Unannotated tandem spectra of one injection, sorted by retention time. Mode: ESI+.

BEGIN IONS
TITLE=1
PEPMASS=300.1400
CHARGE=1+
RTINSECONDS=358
183.1594 6
199.0407 13
200.1304 11
215.0444 7
237.1691 4
240.1118 9
241.1288 8
242.2653 6
254.2075 13
264.3080 7
265.2116 6
269.3378 5
282.2312 52
283.0966 100
END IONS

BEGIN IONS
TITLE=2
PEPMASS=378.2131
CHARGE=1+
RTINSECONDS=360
97.0647 100
99.0445 69
114.9480 34
115.0749 56
123.0812 95
141.0916 56
195.8294 32
210.1240 29
360.2125 56
360.2804 37
END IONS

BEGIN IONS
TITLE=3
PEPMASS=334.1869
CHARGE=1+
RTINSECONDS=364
97.0876 41
99.0287 35
101.0872 58
109.1271 29
113.0821 41
115.0128 34
149.0884 35
155.0503 21
167.1592 25
169.0982 27
171.1084 41
274.1753 24
316.0856 51
317.2131 100
END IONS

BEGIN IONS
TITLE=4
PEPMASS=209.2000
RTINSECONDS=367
100.1327 8
113.1277 6
123.1416 5
135.1321 10
139.1773 27
149.0115 30
151.1041 13
153.1585 9
163.1146 9
166.9128 41
181.1712 5
182.1784 30
191.0914 100
192.2342 9
END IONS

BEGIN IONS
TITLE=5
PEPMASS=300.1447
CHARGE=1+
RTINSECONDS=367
183.1544 4
198.0731 6
225.2273 5
240.1094 6
241.0179 10
242.1379 5
254.2767 8
255.2286 8
256.1104 5
264.1015 18
282.2195 52
283.1272 100
END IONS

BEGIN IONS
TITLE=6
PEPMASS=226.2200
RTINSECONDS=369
86.1082 100
123.1604 23
136.1719 8
141.1575 63
150.1721 25
154.9196 8
166.0978 44
168.1560 18
180.2210 15
184.0559 9
190.2052 9
198.2444 7
208.1104 91
209.1517 16
END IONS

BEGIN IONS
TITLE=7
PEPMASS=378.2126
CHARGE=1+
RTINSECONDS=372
97.0648 64
99.0438 72
107.9281 45
113.0598 100
123.0803 63
126.1535 43
141.0912 67
163.7980 35
166.9568 36
197.1809 39
262.0464 83
274.8587 49
279.0529 45
END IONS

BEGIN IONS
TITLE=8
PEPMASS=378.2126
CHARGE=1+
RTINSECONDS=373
97.0416 18
98.9807 47
101.1232 16
111.1465 14
115.0699 16
123.0576 25
141.1483 11
142.0965 11
157.0960 14
195.1846 11
318.2045 11
325.1991 12
360.2733 100
361.2573 44
END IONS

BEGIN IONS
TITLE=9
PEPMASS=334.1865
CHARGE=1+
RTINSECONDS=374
97.0338 29
109.0835 28
111.1451 18
113.1311 22
115.0786 32
123.0053 16
149.0334 16
157.1585 17
167.1191 27
169.1007 19
171.0633 37
299.0271 17
316.3168 46
317.1652 100
END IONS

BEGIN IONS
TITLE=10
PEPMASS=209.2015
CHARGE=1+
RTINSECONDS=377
113.1266 7
121.1643 5
123.1348 5
135.0011 7
139.1242 20
149.0938 46
151.0888 15
152.2003 12
153.1929 12
163.1807 5
167.0581 31
182.1995 34
191.1123 100
END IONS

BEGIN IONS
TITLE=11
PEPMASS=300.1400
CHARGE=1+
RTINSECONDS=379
210.1229 5
215.1280 5
237.0298 5
240.2656 7
241.1671 9
244.3009 4
254.2647 6
258.1423 5
264.2929 16
265.2519 6
268.2611 5
282.2374 67
283.2581 100
END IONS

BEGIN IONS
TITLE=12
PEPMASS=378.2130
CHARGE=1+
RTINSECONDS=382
97.0685 29
99.1034 31
111.1129 16
115.1195 21
123.0548 21
141.1007 16
155.0484 14
248.1831 14
290.2233 14
318.2018 29
320.2961 20
343.1693 15
360.2610 100
361.2237 49
END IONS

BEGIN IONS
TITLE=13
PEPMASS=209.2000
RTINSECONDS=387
100.1232 10
124.1276 6
135.0338 6
139.0119 23
149.0249 46
151.1110 11
152.2008 13
153.1602 11
163.0895 9
167.0564 35
177.1912 6
182.1882 37
191.0953 100
192.1848 11
END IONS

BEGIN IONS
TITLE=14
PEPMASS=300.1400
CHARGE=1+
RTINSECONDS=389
240.1921 6
240.9917 8
242.1560 6
254.3023 7
258.9535 4
282.2780 30
283.1212 100
END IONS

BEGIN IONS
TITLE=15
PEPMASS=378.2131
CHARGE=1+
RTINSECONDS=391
99.0438 100
101.0598 47
112.1433 35
113.0682 39
115.0763 44
123.0809 85
141.0910 89
146.8978 35
234.8316 49
262.0477 86
360.2003 42
360.2739 72
END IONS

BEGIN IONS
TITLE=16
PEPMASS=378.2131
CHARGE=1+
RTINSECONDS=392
98.9723 40
111.1262 13
113.0887 22
115.0103 25
141.1614 15
171.1318 16
195.2482 13
248.1949 26
317.9843 29
320.2504 17
337.0677 20
343.1801 20
360.1347 100
361.2293 97
END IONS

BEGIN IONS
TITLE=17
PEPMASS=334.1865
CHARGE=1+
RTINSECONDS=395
97.1076 35
99.1334 21
101.0638 34
109.1234 18
113.1481 32
149.1818 17
157.1586 14
167.1753 21
169.1080 30
171.1242 41
275.1028 14
299.1692 21
316.3205 46
317.1772 100
END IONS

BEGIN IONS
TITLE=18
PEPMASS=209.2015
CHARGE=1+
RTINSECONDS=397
121.0847 5
135.1531 6
139.1438 19
148.9851 31
151.1280 12
153.1769 12
163.1071 7
167.0850 29
177.2159 4
182.1911 37
191.0861 100
192.2444 8
END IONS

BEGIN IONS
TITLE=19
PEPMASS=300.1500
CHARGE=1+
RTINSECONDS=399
127.0962 1
240.2625 2
241.0364 1
254.1548 2
258.1812 1
282.2090 6
283.1234 19
300.1520 100
END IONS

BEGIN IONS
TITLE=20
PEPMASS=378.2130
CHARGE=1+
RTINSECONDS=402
97.0646 100
99.0438 91
113.0605 52
123.0801 59
231.1691 41
262.0466 93
280.0558 65
360.2610 59
END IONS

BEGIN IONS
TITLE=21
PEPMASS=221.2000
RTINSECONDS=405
121.1112 11
147.0589 7
151.1538 8
163.1734 17
175.2058 21
177.1384 4
178.1173 4
179.1843 15
180.2097 5
185.2292 5
193.2325 15
203.1693 100
204.0990 24
END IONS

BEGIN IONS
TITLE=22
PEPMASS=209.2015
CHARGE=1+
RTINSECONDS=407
109.0391 4
123.1283 4
124.1611 6
135.1277 5
139.0690 29
149.0186 39
151.1746 14
152.1848 12
153.1507 10
166.1967 9
167.0652 32
181.1359 6
182.1895 38
191.1761 100
END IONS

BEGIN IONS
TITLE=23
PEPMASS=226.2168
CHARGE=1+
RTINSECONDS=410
100.1015 42
123.1514 6
127.1611 2
140.0797 3
150.1740 7
166.1214 17
169.2053 3
184.0481 2
208.1119 29
226.2200 100
END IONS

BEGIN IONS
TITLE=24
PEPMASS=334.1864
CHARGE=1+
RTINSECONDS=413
97.0862 36
101.0993 48
109.0990 17
111.0627 15
113.0275 24
149.1002 23
155.0627 15
156.9952 26
167.1503 17
169.0989 36
171.1202 45
299.0111 24
316.1290 46
317.1492 100
END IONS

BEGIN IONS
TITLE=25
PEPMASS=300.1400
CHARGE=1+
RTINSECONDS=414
190.2433 5
199.1425 5
200.1145 5
210.1384 5
212.2378 5
237.0439 12
240.1182 15
241.0209 21
242.1395 5
254.2267 11
264.2419 10
265.2578 6
282.1041 67
283.1455 100
END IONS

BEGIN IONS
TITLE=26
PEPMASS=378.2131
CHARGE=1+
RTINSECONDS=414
97.0649 88
99.0442 100
115.0755 79
123.0807 83
137.0980 36
143.1261 40
262.0463 49
271.9269 41
279.0567 47
293.8369 40
360.1138 47
360.2562 65
END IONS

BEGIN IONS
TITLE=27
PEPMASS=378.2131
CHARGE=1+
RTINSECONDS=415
97.1315 17
99.1034 42
111.1006 14
115.1453 26
123.1004 23
141.1320 15
154.9978 18
157.1621 19
195.2265 26
320.3270 26
342.4146 25
343.3815 24
360.2975 95
361.2202 100
END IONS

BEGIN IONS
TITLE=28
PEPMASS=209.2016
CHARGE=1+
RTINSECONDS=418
113.0572 6
149.0799 46
151.1901 10
152.1351 14
153.1881 8
166.2027 6
167.1582 27
182.1921 36
191.1138 100
192.2223 11
END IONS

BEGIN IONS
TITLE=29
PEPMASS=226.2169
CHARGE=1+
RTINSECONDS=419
72.0585 12
86.1177 100
100.1136 89
123.1360 20
124.1602 5
141.0446 66
166.1553 52
167.2002 73
169.0401 6
182.1627 5
184.1909 9
194.1732 4
208.2157 64
209.1399 22
END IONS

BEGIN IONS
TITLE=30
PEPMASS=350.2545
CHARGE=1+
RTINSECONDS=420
143.1295 6
144.1101 5
171.1217 100
218.1118 92
332.1313 7
333.2306 5
350.2584 28
END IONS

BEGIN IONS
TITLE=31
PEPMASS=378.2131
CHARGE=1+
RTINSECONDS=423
99.0441 100
101.0602 38
108.9133 36
113.0595 42
115.0749 47
123.0815 54
157.0883 32
262.0495 45
280.0573 61
281.3134 35
309.7839 38
360.1145 43
360.2848 65
376.2389 42
END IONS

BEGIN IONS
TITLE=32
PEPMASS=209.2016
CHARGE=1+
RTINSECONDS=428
113.1465 5
121.0386 6
124.1376 9
135.1299 9
139.1003 30
148.9801 56
151.0780 13
152.0669 16
153.1304 12
163.1221 9
167.1597 36
182.1547 52
191.0662 100
192.0810 9
END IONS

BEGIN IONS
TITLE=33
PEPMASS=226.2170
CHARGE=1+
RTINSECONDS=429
86.0410 79
100.1023 100
123.1644 17
141.0885 70
142.0285 4
150.1411 11
166.1525 48
167.1436 62
168.2160 11
180.1158 12
185.1379 4
198.1613 4
208.0992 61
209.2050 13
END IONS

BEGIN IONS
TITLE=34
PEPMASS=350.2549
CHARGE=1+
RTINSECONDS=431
143.0870 7
144.1273 6
171.1344 100
218.1551 81
332.2415 8
END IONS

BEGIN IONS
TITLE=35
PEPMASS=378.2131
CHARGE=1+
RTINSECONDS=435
99.1122 21
111.0951 18
113.1392 25
115.0618 28
123.0706 19
139.1619 20
194.9779 39
248.2649 29
293.0278 18
318.2281 27
320.1334 19
343.0741 23
360.2403 100
361.2559 73
END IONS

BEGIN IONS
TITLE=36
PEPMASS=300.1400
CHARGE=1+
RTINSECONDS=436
242.2707 6
254.2587 5
258.1819 4
264.3098 5
265.3177 7
282.1875 49
283.1682 100
END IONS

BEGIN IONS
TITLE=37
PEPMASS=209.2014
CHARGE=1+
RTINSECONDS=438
100.1356 17
109.1258 4
121.0414 5
135.1009 6
139.1015 23
149.0359 42
151.1524 11
153.0967 10
163.1530 12
166.2179 6
167.0682 38
181.1602 6
191.1306 100
192.2458 13
END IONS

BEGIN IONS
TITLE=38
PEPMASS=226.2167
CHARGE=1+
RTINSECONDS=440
86.0906 100
122.1566 6
123.1011 13
124.0355 5
127.1273 5
141.1858 55
166.1109 62
167.1652 97
168.1242 18
169.1944 14
181.0922 6
193.0076 7
208.1400 70
209.1440 18
END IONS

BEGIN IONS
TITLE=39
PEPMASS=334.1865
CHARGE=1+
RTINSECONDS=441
97.1148 32
101.0517 35
111.1125 17
113.1158 34
115.1261 24
149.0781 21
157.0060 14
167.1258 23
169.1193 22
171.1919 39
257.0663 21
299.1624 19
316.1898 34
317.2307 100
END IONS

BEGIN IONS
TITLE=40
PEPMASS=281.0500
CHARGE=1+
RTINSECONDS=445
123.1602 9
168.2169 11
169.1702 8
193.1725 8
205.1067 9
206.0482 6
207.1293 11
221.1173 22
223.0571 10
235.1458 12
237.1940 4
245.1845 17
263.1582 100
264.1763 7
END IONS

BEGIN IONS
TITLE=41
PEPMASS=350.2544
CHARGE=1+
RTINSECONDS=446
143.0403 6
144.0914 6
171.0978 100
218.1257 89
332.1902 7
333.1144 5
END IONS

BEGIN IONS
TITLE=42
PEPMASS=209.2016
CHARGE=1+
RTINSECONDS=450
100.1091 17
123.0796 5
124.1637 9
135.1239 8
139.1042 31
149.0479 66
166.1599 7
167.1387 52
181.1045 7
191.0923 100
192.2278 16
END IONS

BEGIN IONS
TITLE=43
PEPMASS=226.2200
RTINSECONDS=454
97.9676 5
114.1215 5
137.1782 7
141.1125 83
150.1505 19
165.0801 9
166.1361 94
167.0886 86
181.0900 5
184.1177 7
194.1523 5
198.1833 5
208.1742 100
209.1319 23
END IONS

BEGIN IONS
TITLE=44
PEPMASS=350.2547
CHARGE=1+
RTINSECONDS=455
143.1433 5
144.0800 6
171.1127 100
218.1494 86
332.3179 6
END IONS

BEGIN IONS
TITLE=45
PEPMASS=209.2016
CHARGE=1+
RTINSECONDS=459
100.0427 11
124.1321 6
135.1150 11
149.0884 44
151.1497 14
152.1102 17
153.1130 11
163.2128 10
166.2020 9
167.0778 48
177.0760 7
182.1638 52
191.0521 100
192.2134 9
END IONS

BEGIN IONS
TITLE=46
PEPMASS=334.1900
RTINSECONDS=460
101.1034 39
109.0919 21
111.1350 16
113.0362 27
115.1397 25
141.1120 14
149.1669 17
157.1726 23
167.1982 23
169.1628 25
171.0971 32
299.1587 21
316.1421 33
317.1522 100
END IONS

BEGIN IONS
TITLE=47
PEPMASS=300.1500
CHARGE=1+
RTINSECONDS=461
211.2246 6
237.1605 8
240.1583 14
241.0900 9
254.1284 12
258.2957 5
263.0893 4
264.1000 5
265.3176 6
282.3099 49
283.2011 100
END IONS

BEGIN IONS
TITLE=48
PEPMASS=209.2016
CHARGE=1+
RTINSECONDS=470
121.1622 6
135.1213 4
139.1556 22
149.0268 43
151.1242 10
152.2013 22
163.0898 17
167.1324 32
191.0970 100
192.1652 11
END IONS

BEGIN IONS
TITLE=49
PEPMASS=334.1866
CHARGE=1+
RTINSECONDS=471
97.1292 36
99.1052 25
101.0352 48
111.1280 28
113.1475 23
115.0807 33
149.0244 37
157.0032 24
167.0357 29
169.1490 26
171.1552 36
299.1062 23
316.2575 44
317.1071 100
END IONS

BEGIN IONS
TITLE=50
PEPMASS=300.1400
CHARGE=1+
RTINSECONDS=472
169.0894 5
240.1724 11
241.0742 10
254.2766 12
259.0497 5
282.1351 40
283.2051 100
END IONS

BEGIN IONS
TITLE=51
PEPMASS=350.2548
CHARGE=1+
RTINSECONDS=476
143.0806 7
144.1724 5
171.1356 100
218.1570 99
332.2404 6
333.1803 4
END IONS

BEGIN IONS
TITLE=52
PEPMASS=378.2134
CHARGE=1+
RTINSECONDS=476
97.0642 83
97.1353 44
99.0442 92
105.1403 50
141.0926 61
173.2022 47
246.8051 49
250.1780 48
262.0498 49
276.8925 50
318.2082 54
360.1133 100
END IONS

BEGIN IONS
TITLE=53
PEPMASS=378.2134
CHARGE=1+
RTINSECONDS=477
99.1085 28
100.9811 16
111.1216 29
115.1359 18
141.1245 18
157.1745 18
195.1214 28
293.1839 17
318.1155 25
319.2023 20
333.8693 16
343.1470 16
360.3787 100
361.3235 92
END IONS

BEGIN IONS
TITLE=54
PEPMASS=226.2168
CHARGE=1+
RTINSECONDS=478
100.1367 100
123.1153 37
129.1071 5
140.0892 7
143.0424 9
150.1150 11
162.1730 5
166.1213 65
167.1824 67
180.0237 8
184.1610 5
208.2666 85
END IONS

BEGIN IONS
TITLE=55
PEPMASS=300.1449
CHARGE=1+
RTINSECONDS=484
123.0675 4
212.1433 5
225.0834 4
237.2688 8
240.0566 15
241.1140 7
254.2004 8
265.1524 10
282.0761 35
283.1280 100
END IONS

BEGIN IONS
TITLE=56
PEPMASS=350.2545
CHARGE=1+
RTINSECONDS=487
143.0914 6
144.1416 6
171.1032 100
218.1335 91
332.1611 7
333.2027 4
END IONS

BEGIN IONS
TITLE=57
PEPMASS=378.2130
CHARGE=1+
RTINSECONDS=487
93.8952 30
97.0647 68
99.0441 100
113.0581 31
123.0799 46
141.0904 39
251.1318 31
318.2081 45
342.2780 30
358.1819 30
END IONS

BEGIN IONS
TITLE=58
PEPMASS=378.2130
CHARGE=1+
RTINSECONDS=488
97.0692 20
99.1194 30
111.1391 16
113.0548 18
195.2162 20
246.1439 15
248.2548 16
290.2743 16
318.0370 47
319.1074 22
320.1184 13
343.2436 13
360.2763 100
361.1667 69
END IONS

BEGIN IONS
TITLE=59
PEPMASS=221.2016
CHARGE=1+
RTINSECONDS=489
123.1372 3
161.1383 11
161.9315 3
163.1613 21
175.1852 12
177.1828 3
179.1357 10
193.2042 5
203.1112 64
204.1588 14
221.2054 100
END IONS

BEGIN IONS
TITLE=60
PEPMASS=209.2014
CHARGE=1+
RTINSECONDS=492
100.0862 16
121.0659 5
135.1170 4
139.1297 14
148.9967 34
151.1082 10
152.1214 15
153.1341 9
167.1099 30
168.1107 4
181.1852 6
182.2180 46
191.0808 100
192.1793 9
END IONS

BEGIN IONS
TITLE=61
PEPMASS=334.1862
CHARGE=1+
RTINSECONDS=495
97.0550 39
99.0871 19
101.0076 36
109.0818 25
113.0043 27
115.1108 30
123.0914 21
149.1865 25
157.0353 17
169.1005 38
171.1205 29
299.1710 27
316.1337 39
317.0943 100
END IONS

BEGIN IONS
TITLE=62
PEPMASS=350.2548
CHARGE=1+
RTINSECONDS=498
143.0494 5
144.1606 6
171.1028 100
218.0981 92
332.0865 8
333.1866 5
END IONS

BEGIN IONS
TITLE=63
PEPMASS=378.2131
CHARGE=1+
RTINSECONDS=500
99.0437 100
123.0804 79
133.0862 79
141.0914 63
156.8987 49
318.2146 69
END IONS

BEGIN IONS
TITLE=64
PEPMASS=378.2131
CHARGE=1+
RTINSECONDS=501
97.1070 26
99.0472 41
115.1048 36
123.0849 27
157.0903 26
195.1676 78
196.1600 39
248.2032 33
317.9531 47
320.2354 23
322.1055 24
343.2390 68
360.1780 100
361.1389 97
END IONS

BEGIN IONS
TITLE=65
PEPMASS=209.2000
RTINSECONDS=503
121.1530 7
135.1361 10
149.0202 59
151.1193 14
152.1364 24
153.1154 17
163.0559 14
167.1081 49
173.1601 5
191.0949 100
192.2472 12
END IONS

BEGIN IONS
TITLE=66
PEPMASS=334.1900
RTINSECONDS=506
99.0526 17
101.0601 43
109.1383 23
111.1096 17
113.1521 39
115.1265 21
149.1329 16
157.1246 27
167.1227 14
169.1835 26
171.0603 29
299.1739 21
316.1340 35
317.0956 100
END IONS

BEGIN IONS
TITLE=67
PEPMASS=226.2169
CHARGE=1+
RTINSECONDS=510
100.1339 96
141.1819 56
150.1175 14
155.0601 5
165.1062 6
166.2008 67
167.1738 100
168.2105 19
180.1241 18
192.1996 5
194.1368 4
198.0362 4
208.1336 83
209.1753 16
END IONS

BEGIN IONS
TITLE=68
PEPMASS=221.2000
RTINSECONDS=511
109.0882 5
111.1049 11
121.1352 7
151.1182 5
161.0998 13
162.0105 9
163.1808 26
165.0867 7
175.2105 19
177.1703 10
179.0601 24
193.1646 13
203.1065 100
204.2255 11
END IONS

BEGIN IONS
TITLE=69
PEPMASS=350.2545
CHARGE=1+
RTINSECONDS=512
143.0785 7
144.1286 6
171.1557 100
218.1533 93
332.1956 7
333.2222 5
END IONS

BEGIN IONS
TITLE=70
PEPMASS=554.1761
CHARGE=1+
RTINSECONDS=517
371.1829 18
421.3723 6
465.8970 16
469.1549 13
470.1756 9
479.2836 9
480.4781 8
494.2601 12
495.2469 10
496.3324 16
519.4109 9
535.6523 18
536.5013 23
537.4056 100
END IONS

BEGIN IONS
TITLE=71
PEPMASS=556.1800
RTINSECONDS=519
96.0037 27
133.0864 100
174.1493 37
177.1124 56
195.8856 24
204.1660 29
264.3213 30
336.0041 31
357.1804 26
END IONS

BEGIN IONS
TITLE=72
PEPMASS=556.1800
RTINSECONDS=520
371.2958 16
373.2051 4
410.3598 4
471.1383 8
495.3054 4
496.1742 6
497.0904 5
498.5734 6
511.7121 5
521.3925 10
537.8051 15
538.5137 28
539.4173 100
547.1071 8
END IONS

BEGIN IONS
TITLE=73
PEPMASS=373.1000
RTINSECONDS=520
266.9991 9
268.0006 4
268.9966 32
283.0498 4
283.2632 6
285.0108 13
286.0101 10
287.0076 54
357.0684 100
END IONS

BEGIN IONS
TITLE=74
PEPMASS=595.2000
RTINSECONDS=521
132.9874 91
144.1904 85
147.0811 79
171.8008 82
394.1950 84
457.3596 100
END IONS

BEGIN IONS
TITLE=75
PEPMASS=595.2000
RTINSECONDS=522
407.3585 14
465.2410 15
481.2643 14
510.1215 22
533.2649 16
534.7595 23
535.4566 57
537.3312 52
551.2277 30
559.5248 15
576.4045 32
577.3655 100
578.0986 27
586.8199 18
END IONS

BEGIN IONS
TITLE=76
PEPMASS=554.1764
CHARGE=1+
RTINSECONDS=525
371.0886 16
381.1675 6
424.6735 7
461.2876 7
465.5330 6
468.9876 7
493.3682 10
494.3471 13
496.3350 14
518.5598 8
519.2972 9
535.0552 8
536.1803 24
537.3093 100
END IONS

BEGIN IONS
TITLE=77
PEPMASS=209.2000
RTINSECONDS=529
109.1440 7
113.0317 7
121.1231 8
133.1264 4
135.0770 10
139.1796 29
149.1642 49
151.1326 13
153.1770 11
163.1726 8
167.0573 32
177.1905 4
191.1650 100
192.2237 7
END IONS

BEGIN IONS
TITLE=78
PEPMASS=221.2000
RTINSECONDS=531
109.0539 4
113.1363 4
133.1388 10
161.2027 11
163.0880 13
175.1052 26
193.2122 8
203.1385 100
204.1319 9
END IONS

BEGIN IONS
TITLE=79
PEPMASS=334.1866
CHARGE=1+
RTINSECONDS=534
97.1276 42
99.0639 29
109.1493 19
111.1493 22
113.0440 42
115.0933 42
131.1059 20
149.1534 24
167.1359 32
169.1335 40
171.0963 47
299.1449 27
316.2826 57
317.2084 100
END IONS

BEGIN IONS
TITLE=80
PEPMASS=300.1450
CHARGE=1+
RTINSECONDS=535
156.0748 4
237.0837 6
240.2176 18
241.1571 14
242.0694 8
256.2389 9
265.2964 6
272.2760 7
282.0922 52
283.0985 100
END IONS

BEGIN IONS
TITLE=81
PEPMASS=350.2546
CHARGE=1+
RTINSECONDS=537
115.1479 4
143.1680 7
144.1677 4
171.0799 100
218.1260 86
332.2396 7
333.2458 5
END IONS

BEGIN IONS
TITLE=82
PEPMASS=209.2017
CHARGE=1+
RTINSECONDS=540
113.1406 5
121.0895 6
124.1664 7
135.1256 11
149.1175 32
151.1002 18
153.1780 9
163.1737 14
167.1643 43
173.2166 9
180.9344 5
182.1781 37
191.1028 100
END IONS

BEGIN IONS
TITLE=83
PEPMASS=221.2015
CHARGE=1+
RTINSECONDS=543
125.0704 17
133.0796 13
136.0846 7
155.1390 7
159.0880 9
160.9710 18
163.1975 28
164.1406 7
165.1589 15
175.1079 32
179.2044 22
193.1897 16
203.0935 100
204.1623 22
END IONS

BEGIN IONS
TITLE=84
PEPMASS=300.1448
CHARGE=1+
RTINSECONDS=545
225.1232 5
240.0730 9
254.1994 4
257.1803 7
264.1643 9
268.3303 5
282.2727 47
283.1208 100
END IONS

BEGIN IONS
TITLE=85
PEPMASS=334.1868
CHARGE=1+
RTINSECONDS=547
97.0854 27
99.0743 16
101.0190 36
109.1224 21
111.1194 16
113.0996 24
115.0433 26
123.0964 15
149.1239 21
169.1493 25
171.0151 39
299.2136 18
316.2416 34
317.1726 100
END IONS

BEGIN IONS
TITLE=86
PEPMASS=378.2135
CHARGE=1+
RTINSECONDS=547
92.9040 63
97.0648 100
99.0445 86
108.1482 64
115.0761 82
119.9061 63
123.0804 80
142.0965 66
227.1581 53
294.7552 51
308.0633 71
314.9553 51
END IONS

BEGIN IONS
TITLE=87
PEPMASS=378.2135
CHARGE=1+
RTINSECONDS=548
101.1314 23
113.0478 28
115.0468 24
157.1039 22
195.1967 20
248.1930 31
293.1270 21
319.1039 24
334.2369 17
337.1261 27
342.3753 19
343.3472 36
360.1700 100
361.1429 80
END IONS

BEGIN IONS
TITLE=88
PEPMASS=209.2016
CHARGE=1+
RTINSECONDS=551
113.1108 6
121.1410 8
124.1674 7
135.1490 7
139.0989 23
149.0339 44
151.1196 16
153.1937 9
163.1271 9
167.1693 30
180.9436 7
191.1033 100
192.1339 18
209.2040 90
END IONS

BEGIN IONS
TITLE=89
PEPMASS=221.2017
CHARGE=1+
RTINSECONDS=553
121.0881 4
125.1452 4
133.1584 6
149.1449 4
159.0905 5
161.1312 18
161.9397 10
165.1560 12
177.1259 6
179.1365 17
193.1177 14
203.2241 100
204.1466 16
END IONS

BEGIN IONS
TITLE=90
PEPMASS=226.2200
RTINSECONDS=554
100.1151 63
136.0997 4
141.1824 29
150.1982 25
152.1935 12
166.0557 78
167.1875 96
169.2070 10
180.1794 8
190.1295 6
208.1387 100
END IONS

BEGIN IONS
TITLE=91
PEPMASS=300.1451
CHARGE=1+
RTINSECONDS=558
200.2502 4
212.1562 4
239.2522 6
240.2045 8
240.9789 6
241.9907 8
254.1298 9
264.2982 5
264.9819 4
282.2760 35
283.1664 100
END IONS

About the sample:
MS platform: LTQ Velos ETD
Sample: method: lipidomics LC-MS/MS positive mode; run type: blank
Dataset: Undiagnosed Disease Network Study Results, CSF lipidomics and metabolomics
